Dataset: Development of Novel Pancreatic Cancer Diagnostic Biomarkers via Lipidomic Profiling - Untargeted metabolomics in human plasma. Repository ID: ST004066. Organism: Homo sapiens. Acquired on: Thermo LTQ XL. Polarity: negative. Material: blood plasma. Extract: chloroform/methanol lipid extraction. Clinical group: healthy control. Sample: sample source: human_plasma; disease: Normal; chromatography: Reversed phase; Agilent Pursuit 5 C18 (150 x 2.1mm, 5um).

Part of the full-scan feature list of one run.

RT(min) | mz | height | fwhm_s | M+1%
5.65 | 861.5 | 5.3e4 | 13 | -
5.79 | 229.2 | 5.9e4 | 47 | -
5.79 | 145.1 | 4.7e4 | 65 | -
5.80 | 355.3 | 4.5e4 | 4 | -
5.80 | 159.1 | 4.1e4 | 57 | -
5.86 | 103.0 | 8.6e4 | 21 | -
5.86 | 130.0 | 6.9e4 | 21 | -
5.98 | 181.0 | 1.2e5 | 33 | -
5.98 | 316.9 | 4.8e4 | 15 | -
5.98 | 729.6 | 3.6e4 | 3 | -
5.99 | 249.0 | 1.1e5 | 25 | -
5.99 | 238.9 | 3.4e4 | 10 | -
6.01 | 699.6 | 3.2e4 | 4 | -
6.10 | 719.5 | 1.1e5 | 7 | 33
6.10 | 187.1 | 6.1e4 | 3 | -
6.11 | 643.6 | 5.2e4 | 6 | -
6.12 | 653.6 | 6.3e4 | 7 | -
6.17 | 397.4 | 2.9e4 | 7 | -
6.20 | 138.0 | 2.8e4 | 35 | -
6.22 | 745.5 | 1.3e5 | 8 | 43
6.32 | 187.1 | 6.2e4 | 25 | -
6.37 | 299.3 | 2.0e4 | 6 | -
6.38 | 130.0 | 3.5e4 | 13 | -
6.45 | 157.0 | 3.9e4 | 39 | -
6.46 | 733.5 | 5.0e4 | 7 | -
6.46 | 131.1 | 2.7e4 | 28 | -
6.52 | 219.0 | 1.9e4 | 4 | -
6.62 | 824.5 | 1.2e5 | 9 | 55
6.63 | 250.1 | 9.2e4 | 55 | -
6.63 | 155.0 | 4.2e4 | 16 | -
6.63 | 129.0 | 2.7e4 | 12 | -
6.63 | 111.0 | 2.4e4 | 10 | -
6.63 | 103.0 | 2.4e4 | 10 | -
6.64 | 91.0 | 2.6e4 | 5 | -
6.70 | 800.5 | 4.9e4 | 7 | 49
6.72 | 826.6 | 2.7e4 | 8 | 58
6.73 | 91.0 | 2.1e4 | 35 | -
6.77 | 119.0 | 9.5e3 | 5 | -
6.81 | 747.6 | 2.6e5 | 8 | 42
6.81 | 737.5 | 1.3e4 | 6 | -
6.88 | 115.2 | 9.5e3 | 8 | -
6.89 | 850.6 | 8.1e4 | 9 | 50
6.97 | 776.5 | 2.0e4 | 4 | -
6.97 | 215.2 | 1.0e4 | 7 | -
7.01 | 582.5 | 2.1e4 | 6 | -
7.05 | 826.6 | 1.1e5 | 7 | 52
7.15 | 111.0 | 2.2e4 | 35 | -
7.16 | 129.0 | 3.4e4 | 34 | -
7.21 | 215.2 | 7.7e3 | 4 | -
7.25 | 802.6 | 1.3e5 | 15 | 46
7.29 | 103.0 | 3.6e4 | 35 | -
7.29 | 251.1 | 1.5e4 | 32 | -
7.32 | 239.1 | 1.9e4 | 38 | -
7.34 | 138.0 | 1.9e4 | 8 | -
7.39 | 187.1 | 3.2e4 | 14 | -
7.43 | 852.6 | 2.3e4 | 4 | -
7.45 | 293.2 | 3.1e4 | 7 | -
7.47 | 722.5 | 1.2e5 | 6 | 45
7.47 | 495.3 | 5.6e4 | 10 | -
7.47 | 395.4 | 4.4e4 | 11 | -
7.47 | 423.4 | 3.4e4 | 10 | -
7.48 | 409.4 | 3.7e4 | 10 | -
7.48 | 829.6 | 3.4e4 | 18 | -
7.48 | 327.3 | 2.6e4 | 6 | -
7.49 | 141.0 | 3.9e4 | 10 | -
7.51 | 828.6 | 6.7e4 | 22 | -
7.53 | 113.0 | 1.8e6 | 8 | 2
7.55 | 748.5 | 1.2e5 | 7 | 47
7.55 | 469.3 | 4.1e4 | 7 | -
7.55 | 139.0 | 2.8e4 | 5 | -
7.56 | 130.0 | 4.7e4 | 7 | -
7.58 | 181.0 | 4.9e4 | 12 | -
7.58 | 187.1 | 4.7e4 | 12 | -
7.58 | 381.4 | 4.1e4 | 10 | -
7.58 | 299.3 | 3.6e4 | 14 | -
7.58 | 285.2 | 3.3e4 | 14 | -
7.58 | 313.3 | 2.7e4 | 4 | -
7.59 | 157.0 | 5.8e4 | 8 | -
7.59 | 243.2 | 4.0e4 | 15 | -
7.59 | 257.2 | 4.0e4 | 15 | -
7.59 | 229.2 | 3.9e4 | 20 | -
7.59 | 271.2 | 3.7e4 | 15 | -
7.59 | 293.2 | 3.6e4 | 8 | -
7.59 | 131.0 | 3.2e4 | 16 | -
7.62 | 201.1 | 4.3e4 | 21 | -
7.62 | 215.2 | 3.2e4 | 21 | -
7.63 | 187.1 | 5.0e4 | 12 | -
7.63 | 111.0 | 2.7e4 | 50 | -
7.63 | 219.0 | 2.4e4 | 6 | -
7.66 | 159.1 | 3.5e4 | 15 | -
7.72 | 816.6 | 1.9e4 | 4 | -
7.72 | 812.6 | 1.8e4 | 5 | -
7.74 | 775.6 | 6.0e4 | 7 | 46
7.80 | 778.6 | 2.8e4 | 7 | -
7.81 | 878.6 | 2.5e4 | 7 | -
7.91 | 804.6 | 1.3e5 | 12 | 47
8.08 | 854.6 | 6.5e4 | 9 | 51
8.11 | 239.1 | 1.9e4 | 49 | -
8.12 | 243.2 | 1.5e4 | 13 | -
8.16 | 129.0 | 3.5e4 | 37 | -
8.17 | 250.1 | 8.6e4 | 77 | -
8.22 | 103.0 | 3.9e4 | 33 | -
8.24 | 831.6 | 6.3e4 | 17 | 26
8.29 | 830.6 | 1.3e5 | 17 | -
8.39 | 293.2 | 1.4e4 | 5 | -
8.47 | 159.1 | 3.6e4 | 28 | -
8.47 | 103.0 | 3.1e4 | 11 | -
8.48 | 130.0 | 2.0e4 | 4 | -
8.48 | 163.0 | 1.8e4 | 51 | -
8.55 | 750.5 | 3.6e4 | 9 | -
8.68 | 856.6 | 3.7e4 | 14 | 55
8.68 | 138.0 | 2.6e4 | 76 | -
8.68 | 219.0 | 2.1e4 | 26 | -
8.82 | 159.1 | 3.6e4 | 106 | -
8.84 | 103.0 | 4.5e4 | 24 | -
8.84 | 145.1 | 4.0e4 | 138 | -
8.88 | 181.0 | 9.2e4 | 34 | -
8.88 | 173.1 | 9.0e4 | 134 | -
8.88 | 249.0 | 8.4e4 | 23 | -
8.88 | 130.0 | 3.0e4 | 23 | -
8.88 | 175.0 | 2.7e4 | 23 | -
8.88 | 316.9 | 2.7e4 | 10 | -
8.88 | 243.2 | 2.7e4 | 52 | -
8.88 | 271.2 | 2.1e4 | 35 | -
8.88 | 285.2 | 1.8e4 | 7 | -
8.89 | 187.1 | 5.1e4 | 52 | -
8.89 | 257.2 | 2.4e4 | 49 | -
8.89 | 293.2 | 2.1e4 | 27 | -
9.03 | 803.6 | 4.7e4 | 10 | 52
9.17 | 829.6 | 2.8e4 | 21 | -
9.21 | 832.6 | 4.5e4 | 15 | 41
9.22 | 830.6 | 1.5e4 | 4 | -
9.26 | 856.7 | 2.1e4 | 11 | -
9.32 | 91.0 | 2.1e4 | 5 | -
9.34 | 855.7 | 3.6e4 | 17 | -
9.34 | 219.0 | 1.8e4 | 29 | -
9.48 | 201.1 | 4.0e4 | 74 | -
9.48 | 229.2 | 3.6e4 | 73 | -
9.58 | 215.2 | 3.2e4 | 75 | -
9.58 | 243.1 | 2.8e4 | 6 | -
9.66 | 271.2 | 2.2e4 | 18 | -
9.67 | 170.9 | 2.1e4 | 12 | -
9.69 | 105.0 | 2.6e4 | 5 | -
9.88 | 243.1 | 2.7e4 | 49 | -
9.88 | 257.2 | 2.7e4 | 71 | -
9.89 | 139.0 | 2.2e4 | 26 | -
9.98 | 157.0 | 3.3e4 | 72 | -
9.98 | 293.2 | 2.5e4 | 50 | -
9.98 | 271.2 | 2.2e4 | 18 | -
10.27 | 170.9 | 3.0e4 | 19 | -
10.31 | 175.0 | 4.7e4 | 67 | -
10.36 | 249.0 | 1.3e5 | 64 | -
10.36 | 181.0 | 1.3e5 | 69 | -
10.36 | 238.9 | 4.0e4 | 59 | -
10.36 | 227.0 | 2.4e4 | 18 | -
10.37 | 130.0 | 7.6e4 | 57 | -
10.37 | 316.9 | 5.4e4 | 61 | -
10.37 | 105.0 | 3.1e4 | 22 | -
10.39 | 103.0 | 8.6e4 | 61 | -
10.44 | 293.2 | 1.8e4 | 6 | -
10.52 | 832.7 | 2.1e4 | 11 | -
10.60 | 831.7 | 4.1e4 | 16 | -
10.62 | 857.7 | 6.0e4 | 15 | 50
10.62 | 239.1 | 1.5e4 | 9 | -
10.63 | 91.0 | 2.0e4 | 11 | -
10.70 | 138.0 | 2.2e4 | 31 | -
10.71 | 131.1 | 2.0e4 | 14 | -
10.78 | 293.2 | 2.1e4 | 14 | -
10.79 | 257.2 | 2.0e4 | 16 | -
11.00 | 666.6 | 3.4e4 | 10 | -
11.00 | 692.6 | 3.3e4 | 11 | -
11.11 | 306.9 | 2.2e4 | 5 | -
11.23 | 215.2 | 2.2e4 | 11 | -
11.27 | 243.2 | 2.4e4 | 14 | -
11.32 | 306.9 | 2.6e4 | 25 | -
11.80 | 243.2 | 2.3e4 | 22 | -
11.84 | 157.0 | 2.7e4 | 152 | -
12.04 | 680.6 | 2.5e4 | 7 | -
12.22 | 306.9 | 2.8e4 | 64 | -
12.71 | 215.2 | 2.2e4 | 20 | -
12.71 | 257.2 | 2.0e4 | 13 | -
12.73 | 229.2 | 2.7e4 | 61 | -
12.74 | 243.2 | 2.3e4 | 19 | -
12.75 | 293.2 | 2.1e4 | 8 | -
13.21 | 694.6 | 7.1e4 | 15 | 45
13.22 | 684.6 | 6.6e4 | 16 | 46
13.22 | 711.6 | 2.5e4 | 6 | -
13.31 | 130.9 | 2.6e4 | 14 | -
13.61 | 145.1 | 2.3e4 | 21 | -
13.75 | 187.1 | 3.4e4 | 230 | -
13.82 | 229.2 | 2.6e4 | 52 | -
13.84 | 201.1 | 3.2e4 | 163 | -
13.84 | 145.1 | 2.6e4 | 62 | -
13.95 | 119.9 | 2.4e4 | 9 | -
13.95 | 159.1 | 2.4e4 | 19 | -
14.43 | 157.0 | 2.0e4 | 26 | -
14.56 | 229.2 | 2.1e4 | 20 | -
14.84 | 119.9 | 3.0e4 | 43 | -
14.85 | 229.2 | 2.2e4 | 9 | -
15.40 | 119.9 | 2.7e4 | 12 | -
15.40 | 384.9 | 2.6e4 | 10 | -
15.59 | 130.9 | 3.9e4 | 140 | -
15.76 | 119.9 | 2.8e4 | 17 | -
16.13 | 201.1 | 2.3e4 | 31 | -
16.16 | 384.9 | 2.4e4 | 13 | -
16.71 | 100.9 | 2.2e4 | 5 | -
17.06 | 139.0 | 3.4e4 | 28 | -
17.08 | 228.9 | 2.8e4 | 17 | -
17.17 | 147.0 | 1.2e5 | 27 | -
17.17 | 119.9 | 6.6e4 | 29 | -
17.37 | 238.9 | 1.1e5 | 30 | -
17.37 | 170.9 | 6.1e4 | 45 | -
17.38 | 306.9 | 7.0e4 | 21 | -
17.45 | 316.9 | 1.8e5 | 11 | -
17.46 | 249.0 | 3.7e5 | 12 | -
17.46 | 362.9 | 8.4e4 | 9 | -
17.46 | 384.9 | 7.4e4 | 8 | -
17.46 | 378.9 | 7.2e4 | 8 | -
17.46 | 105.0 | 6.7e4 | 32 | -
17.49 | 295.0 | 1.3e5 | 13 | -
17.49 | 310.9 | 1.2e5 | 18 | -
17.53 | 227.0 | 3.2e5 | 12 | -
17.53 | 216.9 | 1.0e5 | 9 | -
17.54 | 159.0 | 5.5e5 | 9 | 12
17.54 | 288.9 | 1.8e5 | 5 | -
17.54 | 148.9 | 1.2e5 | 8 | -
17.54 | 273.0 | 1.1e5 | 4 | -
17.57 | 304.9 | 1.1e5 | 7 | -
17.60 | 191.9 | 7.7e4 | 15 | -
17.60 | 300.9 | 6.4e4 | 5 | -
17.60 | 166.9 | 6.3e4 | 7 | -
17.71 | 147.0 | 1.6e5 | 55 | -
17.87 | 119.9 | 1.1e5 | 56 | -
17.89 | 166.9 | 4.3e4 | 7 | -
18.05 | 205.0 | 5.9e4 | 56 | -
18.19 | 97.0 | 6.2e4 | 11 | -
18.44 | 91.0 | 1.0e6 | 3 | -
18.44 | 89.0 | 9.0e4 | 5 | -
18.65 | 91.0 | 6.9e5 | 6 | -
18.69 | 205.0 | 5.3e4 | 5 | -
18.80 | 91.0 | 3.6e5 | 4 | -
18.98 | 173.1 | 5.1e4 | 8 | -
19.01 | 91.0 | 1.3e6 | 3 | -
19.01 | 89.0 | 1.0e5 | 4 | -
19.05 | 205.0 | 5.5e4 | 23 | -
19.20 | 89.0 | 6.5e4 | 5 | -
19.30 | 91.0 | 7.2e5 | 3 | -
19.49 | 147.0 | 5.4e4 | 6 | -
19.56 | 91.0 | 3.2e5 | 10 | -
19.57 | 205.0 | 4.7e4 | 13 | -
19.72 | 89.0 | 6.6e4 | 18 | -
19.73 | 173.1 | 5.2e4 | 32 | -
19.84 | 205.0 | 5.2e4 | 4 | -
